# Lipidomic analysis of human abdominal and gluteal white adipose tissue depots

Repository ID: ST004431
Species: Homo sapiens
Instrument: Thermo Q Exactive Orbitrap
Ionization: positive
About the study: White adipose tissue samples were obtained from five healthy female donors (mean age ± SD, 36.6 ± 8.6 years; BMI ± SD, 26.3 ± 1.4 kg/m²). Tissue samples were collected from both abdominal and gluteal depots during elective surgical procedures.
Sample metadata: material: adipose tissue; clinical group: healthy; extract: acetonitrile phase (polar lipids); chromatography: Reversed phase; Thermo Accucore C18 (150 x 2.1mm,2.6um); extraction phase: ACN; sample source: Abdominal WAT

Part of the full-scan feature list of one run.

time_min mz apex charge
33.04 371.281 2.0e4 -
33.04 295.153 2.0e4 -
33.08 476.849 8.1e4 -
33.08 408.861 7.1e4 -
33.08 618.780 3.1e4 -
33.08 674.261 2.9e4 -
33.08 743.870 2.8e4 -
33.08 488.774 2.7e4 -
33.08 384.797 2.6e4 -
33.08 584.699 2.5e4 -
33.08 770.486 2.5e4 -
33.08 702.744 2.4e4 -
33.08 622.729 2.4e4 -
33.08 441.889 2.1e4 -
33.08 452.785 2.1e4 -
33.13 420.785 6.6e4 -
33.13 414.818 4.2e4 -
33.13 540.735 3.0e4 -
33.13 708.648 2.7e4 -
33.13 442.766 2.4e4 -
33.13 496.771 2.4e4 -
33.13 640.715 1.8e4 -
33.17 402.904 1.1e5 1
33.17 566.770 4.9e4 -
33.17 482.805 4.6e4 -
33.17 634.758 3.1e4 -
33.17 608.054 3.1e4 -
33.17 341.862 3.0e4 -
33.17 637.405 2.9e4 -
33.17 518.752 2.8e4 -
33.17 522.840 2.4e4 -
33.17 572.727 2.3e4 -
33.17 458.861 2.2e4 -
33.17 303.903 2.0e4 -
33.22 498.782 5.7e4 -
33.22 326.986 5.2e4 -
33.22 400.930 3.7e4 -
33.22 266.928 3.3e4 -
33.22 420.901 3.1e4 -
33.22 674.791 2.7e4 -
33.22 696.440 2.4e4 -
33.22 360.893 2.4e4 -
33.22 379.938 2.2e4 -
33.22 335.917 2.1e4 -
33.22 319.056 2.0e4 -
33.22 336.913 1.8e4 -
33.27 430.794 9.5e4 -
33.27 398.803 5.2e4 -
33.27 307.955 4.5e4 -
33.27 313.911 4.5e4 -
33.27 381.899 4.1e4 -
33.27 612.760 2.7e4 -
33.27 417.848 2.6e4 -
33.27 623.398 2.4e4 -
33.27 340.873 2.2e4 -
33.27 340.261 1.8e4 -
33.31 538.818 5.1e4 -
33.31 300.025 5.0e4 -
33.31 292.943 3.6e4 -
33.31 376.821 3.1e4 -
33.31 436.881 2.6e4 -
33.31 680.749 2.4e4 -
33.31 696.728 2.3e4 -
33.31 338.925 2.1e4 -
33.31 257.978 2.1e4 -
33.31 870.546 1.8e4 -
33.36 334.916 1.2e5 -
33.36 532.863 4.4e4 -
33.36 358.883 3.1e4 -
33.36 628.740 2.9e4 -
33.36 316.930 2.6e4 -
33.36 373.969 2.6e4 -
33.36 371.866 2.1e4 -
33.40 530.889 2.4e4 -
33.40 519.905 2.0e4 -
33.45 284.939 3.9e4 -
33.45 456.945 3.8e4 -
33.45 622.896 3.7e4 -
33.45 280.994 3.1e4 -
33.45 376.872 2.5e4 -
33.45 351.987 2.2e4 -
33.45 354.938 2.0e4 -
33.49 357.956 3.5e4 -
33.49 600.850 3.1e4 -
33.49 315.909 2.9e4 -
33.49 370.916 2.7e4 -
33.49 279.033 2.5e4 -
33.49 594.833 2.4e4 -
33.49 578.871 2.0e4 -
33.49 334.223 2.0e4 -
33.49 314.233 1.9e4 -
33.54 600.789 2.1e4 -
33.54 463.891 2.0e4 -
33.54 752.743 1.9e4 -
33.54 284.223 1.9e4 -
33.58 546.866 3.0e4 -
33.58 325.918 2.6e4 -
33.58 668.777 2.4e4 -
33.58 275.278 2.2e4 -
33.58 414.897 2.2e4 -
33.58 708.848 2.2e4 -
33.58 527.835 2.1e4 -
33.58 616.767 2.1e4 -
33.58 526.847 1.9e4 -
33.58 280.213 1.8e4 -
33.58 298.202 1.7e4 -
33.58 300.182 1.6e4 -
33.63 464.875 6.7e4 -
33.63 486.809 3.2e4 -
33.63 684.755 2.4e4 -
33.63 292.986 2.4e4 -
33.63 335.033 2.1e4 -
33.63 549.382 1.7e4 -
33.67 348.933 3.5e4 -
33.67 436.343 2.0e4 -
33.72 433.898 2.6e4 -
33.72 459.848 2.3e4 -
33.72 437.914 2.1e4 -
33.72 436.930 2.0e4 -
33.72 288.181 2.0e4 -
33.72 432.239 1.9e4 -
33.72 360.275 1.8e4 -
33.72 518.408 1.6e4 -
33.77 445.961 2.2e4 -
33.77 314.197 1.8e4 -
33.81 430.875 3.1e4 -
33.81 542.824 2.6e4 -
33.81 290.270 2.0e4 -
33.81 484.895 2.0e4 -
33.81 571.787 1.9e4 -
33.86 746.785 1.9e4 -
33.86 454.293 1.9e4 -
33.90 639.774 1.9e4 -
33.90 696.789 1.9e4 -
33.90 504.819 1.9e4 -
33.90 475.311 1.7e4 -
33.95 359.953 2.5e4 -
33.95 623.231 2.4e4 -
33.95 743.869 2.0e4 -
33.95 329.281 2.0e4 -
33.95 251.047 1.8e4 -
33.95 670.564 1.7e4 -
33.99 264.967 2.3e4 -
34.04 678.798 2.5e4 -
34.04 261.222 1.9e4 -
34.04 360.239 1.9e4 -
34.04 318.228 1.7e4 -
34.04 252.204 1.7e4 -
34.08 696.440 2.6e4 -
34.08 288.218 2.4e4 -
34.08 337.236 1.9e4 -
34.13 314.233 2.1e4 -
34.13 448.365 1.8e4 -
34.17 630.568 2.5e4 -
34.17 272.231 1.9e4 -
34.22 470.823 2.1e4 -
34.22 368.265 2.0e4 -
34.22 346.011 1.5e4 -
34.26 593.379 2.8e4 -
34.26 593.545 2.4e4 -
34.26 571.786 1.5e4 -
34.31 440.319 2.2e4 -
34.31 342.861 2.0e4 -
34.31 356.279 2.0e4 -
34.40 460.328 1.9e4 -
34.40 404.265 1.9e4 -
34.40 306.873 1.8e4 -
34.40 419.883 1.7e4 -
34.44 487.107 1.8e4 -
34.53 271.117 1.9e4 -
34.62 645.076 2.7e4 -
34.62 531.410 1.7e4 -
34.62 552.396 1.7e4 -
34.75 558.438 2.1e4 -
34.75 287.222 1.7e4 -
